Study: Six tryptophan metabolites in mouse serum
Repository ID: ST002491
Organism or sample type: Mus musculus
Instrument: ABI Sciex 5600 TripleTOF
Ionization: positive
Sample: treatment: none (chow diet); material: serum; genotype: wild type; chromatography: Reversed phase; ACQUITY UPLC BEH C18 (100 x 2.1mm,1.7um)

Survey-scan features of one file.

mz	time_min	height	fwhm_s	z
112.9550	6.99	5.4e2	124	-
775.4426	6.99	3.4e2	23	-
594.8443	6.99	2.5e2	28	-
461.2925	6.99	2.1e2	31	2
755.3789	6.99	1.6e2	21	-
309.2004	6.99	8.6e1	34	-
874.0011	6.99	8.1e1	28	-
830.4736	7.04	3.5e2	31	2
620.8854	7.04	2.1e2	21	-
516.8259	7.04	2.0e2	34	2
676.4149	7.04	2.0e2	16	-
544.6653	7.04	1.7e2	16	-
582.0209	7.04	1.7e2	21	-
539.6684	7.04	9.0e1	16	-
308.0886	7.04	8.5e1	18	-
267.1194	7.08	8.7e2	10	-
698.4009	7.08	6.2e2	26	2
285.1295	7.08	3.3e2	18	-
538.8081	7.08	3.3e2	26	1
155.1059	7.08	2.1e2	26	-
213.1102	7.08	1.5e2	39	-
582.3473	7.08	1.4e2	16	1
361.1821	7.08	1.2e2	23	-
654.9082	7.08	6.7e1	26	-
383.1113	7.12	6.5e2	8	-
539.3058	7.12	5.7e2	10	-
436.1596	7.12	4.7e2	8	-
243.1008	7.12	4.5e2	8	-
886.0112	7.12	3.2e2	23	2
713.4072	7.12	3.0e2	31	-
513.0691	7.12	2.5e2	10	-
839.4745	7.12	1.6e2	21	-
895.5184	7.12	1.5e2	18	-
731.9499	7.12	1.4e2	21	-
894.0060	7.12	9.7e1	16	-
281.1373	7.12	8.3e1	28	-
235.0935	7.17	8.1e2	10	-
753.9359	7.17	5.9e2	21	2
769.4409	7.17	3.2e2	34	-
177.0893	7.17	2.9e2	18	-
